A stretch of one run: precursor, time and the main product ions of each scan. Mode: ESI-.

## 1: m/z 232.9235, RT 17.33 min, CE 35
'76.9688','2'; '96.9122','2';
'214.9083','100'; '214.9262','46';
'232.9224','80'

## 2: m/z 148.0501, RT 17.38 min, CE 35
'52.0237','21'; '56.0794','21';
'64.0316','26'; '65.0130','46';
'65.9971','43'; '81.0442','57';
'106.0395','100'; '107.0236','33';
'108.0556','29'; '109.0392','44';
'117.9770','27'; '121.0278','38';
'121.0503','27'; '122.0229','33';
'122.0347','63'

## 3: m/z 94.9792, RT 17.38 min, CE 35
'58.9704','2'; '76.9685','100';
'94.9791','42'

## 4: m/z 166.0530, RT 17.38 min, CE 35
'68.9943','2'; '79.9558','39';
'80.9636','3'; '166.0528','100'

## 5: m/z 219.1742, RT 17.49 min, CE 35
'132.0006','1'; '148.0785','1';
'183.9168','1'; '186.1993','1';
'193.2273','1'; '203.9438','1';
'219.1742','100'

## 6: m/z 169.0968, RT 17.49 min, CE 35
'68.0125','3'; '71.0125','6';
'81.9514','3'; '96.9831','3';
'125.0959','8'; '142.0390','4';
'169.0968','100'

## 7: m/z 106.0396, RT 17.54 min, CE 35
'64.0177','9'; '65.0130','21';
'65.9970','1'; '79.0287','1';
'106.0395','100'

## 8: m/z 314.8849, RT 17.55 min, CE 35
'163.0399','2'; '178.9054','2';
'274.8917','12'; '296.8739','100';
'296.9011','1'; '314.8846','98'

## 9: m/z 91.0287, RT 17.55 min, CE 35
'64.0177','4'; '65.0130','8';
'74.9893','62'; '75.9606','8';
'91.0286','100'

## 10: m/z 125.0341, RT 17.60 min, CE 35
'51.9358','8'; '65.9970','25';
'67.0287','27'; '82.0281','14';
'83.0237','13'; '94.9793','10';
'97.0392','17'; '125.0342','100'

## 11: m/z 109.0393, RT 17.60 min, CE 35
'51.0236','10'; '67.0173','17';
'68.0125','100'; '83.0238','16';
'83.0489','24'

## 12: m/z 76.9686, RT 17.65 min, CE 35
'58.9705','2'; '59.9658','1';
'59.9839','1'; '76.9685','100'

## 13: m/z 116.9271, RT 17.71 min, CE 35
'60.9916','2'; '73.0280','9';
'83.9000','1'; '90.0080','3';
'94.9915','4'; '99.9243','22';
'100.9244','1'; '110.0880','1';
'116.9270','100'

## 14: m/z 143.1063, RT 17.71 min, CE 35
'63.0219','2'; '99.0434','6';
'99.0802','3'; '99.9242','3';
'101.0700','4'; '116.0239','3';
'117.1578','2'; '143.1062','100'

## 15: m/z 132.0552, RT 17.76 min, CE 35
'64.0176','10'; '65.0130','64';
'65.9969','16'; '67.0286','18';
'69.0875','9'; '71.0126','9';
'80.9637','19'; '82.0396','13';
'91.0285','73'; '92.0126','10';
'92.0238','29'; '92.0320','14';
'106.0397','65'; '106.0462','9';
'107.0233','30'; '115.0018','26';
'115.9191','100'; '116.9191','13'

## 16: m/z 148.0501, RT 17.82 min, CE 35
'64.9768','22'; '65.0131','41';
'65.9970','36'; '67.0286','37';
'80.0321','25'; '81.0440','31';
'106.0393','100'; '107.0236','31';
'109.0394','28'; '121.0276','53';
'122.0348','44'

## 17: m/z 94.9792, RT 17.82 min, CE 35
'58.9704','2'; '76.9685','100';
'94.9791','42'

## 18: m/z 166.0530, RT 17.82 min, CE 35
'68.9942','1'; '79.9558','38';
'80.9636','3'; '166.0528','100'

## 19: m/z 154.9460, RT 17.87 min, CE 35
'76.9686','2'; '94.9791','1';
'136.9359','1'; '136.9474','3';
'136.9902','1'; '154.9458','100'

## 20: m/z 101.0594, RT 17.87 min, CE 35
'56.9944','7'; '60.9916','5';
'73.0393','1'; '101.0592','100'

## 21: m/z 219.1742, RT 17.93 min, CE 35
'67.0624','1'; '194.8171','1';
'219.1742','100'

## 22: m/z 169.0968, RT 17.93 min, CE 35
'71.0121','8'; '73.9524','4';
'119.0196','3'; '125.0956','12';
'142.0395','8'; '169.0969','100'

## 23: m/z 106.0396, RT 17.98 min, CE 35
'64.0178','8'; '65.0130','21';
'65.9969','1'; '66.0081','1';
'79.0285','2'; '106.0395','100'

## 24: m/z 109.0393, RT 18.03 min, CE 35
'55.6559','14'; '67.0287','16';
'68.0127','100'; '68.3125','15';
'73.5565','16'; '77.6804','18'

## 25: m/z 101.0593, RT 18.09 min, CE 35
'59.0124','100'; '63.7696','79';
'87.7523','91'; '89.4961','92'

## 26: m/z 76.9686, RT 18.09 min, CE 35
'58.9705','2'; '59.9660','1';
'59.9838','1'; '76.9685','100'

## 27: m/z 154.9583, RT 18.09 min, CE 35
'76.9685','1'; '136.9355','1';
'136.9475','2'; '154.9582','100'

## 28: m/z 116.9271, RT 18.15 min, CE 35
'59.9948','1'; '60.9915','3';
'66.0078','1'; '73.0280','10';
'90.0083','5'; '94.9916','5';
'99.0075','2'; '99.9243','23';
'100.9249','1'; '116.9270','100'

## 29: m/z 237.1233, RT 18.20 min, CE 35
'119.9865','1'; '135.0016','1';
'193.1330','16'; '237.1234','100'

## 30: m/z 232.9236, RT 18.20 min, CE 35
'61.9850','2'; '76.9682','2';
'155.9689','2'; '190.8720','2';
'214.9077','100'; '214.9255','55';
'232.9218','69'

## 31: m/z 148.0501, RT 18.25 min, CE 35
'64.0177','26'; '65.0130','48';
'65.9969','33'; '67.0286','51';
'82.0280','26'; '106.0394','100';
'106.0463','24'; '107.0234','31';
'108.0555','33'; '115.1353','24';
'121.0280','44'; '121.0498','36';
'121.0642','25'; '122.0240','33';
'122.0343','60'; '123.0186','31';
'123.0553','28'

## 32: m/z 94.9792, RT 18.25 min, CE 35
'58.9704','3'; '76.9685','100';
'77.9681','1'; '94.9792','40'

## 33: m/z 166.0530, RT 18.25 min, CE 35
'68.9942','2'; '79.9558','35';
'80.9635','3'; '166.0528','100'

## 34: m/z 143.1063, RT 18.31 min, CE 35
'71.0488','3'; '74.8836','3';
'78.8829','2'; '78.9985','4';
'99.0434','6'; '99.0795','4';
'101.0694','3'; '116.0235','5';
'117.0441','3'; '125.0591','3';
'143.1061','100'

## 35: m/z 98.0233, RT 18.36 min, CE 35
'59.9486','1'; '68.9941','5';
'70.0284','2'; '76.0596','2';
'80.0237','2'; '98.0232','100'

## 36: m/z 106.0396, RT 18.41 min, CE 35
'64.0178','9'; '65.0130','21';
'65.9970','1'; '79.0286','1';
'106.0395','100'

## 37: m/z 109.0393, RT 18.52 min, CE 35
'58.0281','9'; '65.9968','10';
'67.0287','15'; '68.0127','100';
'83.0488','15'

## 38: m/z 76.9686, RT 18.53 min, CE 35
'58.9704','2'; '59.9658','1';
'59.9838','1'; '76.9685','100'

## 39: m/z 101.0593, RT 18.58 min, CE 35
'56.0042','1'; '56.9943','4';
'57.0332','1'; '58.0282','1';
'59.9951','1'; '60.9915','3';
'101.0593','100'

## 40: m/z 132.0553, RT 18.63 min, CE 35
'64.0177','25'; '65.0131','72';
'65.9969','10'; '67.0287','22';
'68.0125','10'; '68.0320','13';
'71.0122','24'; '80.9636','21';
'82.0397','23'; '90.0978','10';
'91.0287','88'; '92.0127','13';
'92.0240','25'; '92.0316','18';
'105.0444','17'; '106.0396','100';
'107.0236','35'; '115.0021','39';
'115.9189','84'

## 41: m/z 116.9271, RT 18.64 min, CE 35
'60.9916','3'; '73.0280','12';
'90.0081','7'; '90.0169','1';
'94.9916','4'; '99.0071','1';
'99.9243','25'; '100.9244','1';
'116.9270','100'

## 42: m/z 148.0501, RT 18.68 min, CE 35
'65.0130','37'; '65.9968','39';
'67.0287','32'; '81.0443','49';
'90.8613','15'; '92.0241','18';
'106.0394','100'; '107.0237','18';
'108.0550','36'; '111.9924','15';
'121.0282','18'; '121.0504','18';
'122.0231','32'; '122.0345','25'

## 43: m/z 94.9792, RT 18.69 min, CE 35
'58.9705','2'; '76.9685','100';
'77.9680','1'; '94.9792','43'

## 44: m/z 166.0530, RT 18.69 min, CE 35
'68.9943','1'; '79.9558','39';
'80.9637','3'; '166.0528','100'

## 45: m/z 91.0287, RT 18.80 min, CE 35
'50.0022','2'; '64.0178','3';
'65.0130','10'; '74.9893','43';
'75.9608','7'; '75.9644','1';
'91.0286','100'

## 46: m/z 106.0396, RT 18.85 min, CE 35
'64.0178','9'; '65.0130','19';
'65.9969','2'; '79.0287','1';
'106.0395','100'

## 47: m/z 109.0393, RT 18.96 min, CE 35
'65.9011','8'; '65.9969','12';
'67.0172','12'; '68.0127','100';
'77.8791','8'; '83.0123','9';
'83.0238','13'; '83.0489','11';
'84.0075','8'; '93.0688','8'

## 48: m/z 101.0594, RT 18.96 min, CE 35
'50.0560','92'; '50.3435','82';
'51.2536','87'; '57.9406','78';
'58.6246','77'; '98.5797','100'

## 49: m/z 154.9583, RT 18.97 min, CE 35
'76.9686','1'; '136.9364','1';
'136.9478','2'; '154.9582','100'

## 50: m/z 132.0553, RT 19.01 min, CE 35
'64.0177','15'; '65.0131','87';
'65.9655','9'; '65.9970','33';
'67.0286','22'; '68.0319','11';
'68.9941','16'; '71.0122','15';
'81.0442','10'; '82.0394','34';
'91.0286','100'; '92.0127','19';
'92.0238','24'; '92.0319','29';
'105.0441','27'; '106.0281','13';
'106.0393','69'; '107.0234','33';
'111.9539','10'; '115.0020','41';
'115.9195','80'

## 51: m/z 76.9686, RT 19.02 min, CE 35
'58.9705','2'; '59.9658','1';
'59.9838','1'; '76.9685','100'

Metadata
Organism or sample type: Mus musculus
Acquired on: Thermo Q Exactive Orbitrap
Preparation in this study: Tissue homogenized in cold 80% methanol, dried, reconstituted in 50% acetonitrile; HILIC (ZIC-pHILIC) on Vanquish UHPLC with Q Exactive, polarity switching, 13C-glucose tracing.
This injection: method: HILIC, polarity switching, 13C-glucose tracing; genotype: Akita (diabetic dam); material: placenta; chromatography: HILIC; SeQuant ZIC-HILIC (150 x 2.1mm,5um)
Dataset: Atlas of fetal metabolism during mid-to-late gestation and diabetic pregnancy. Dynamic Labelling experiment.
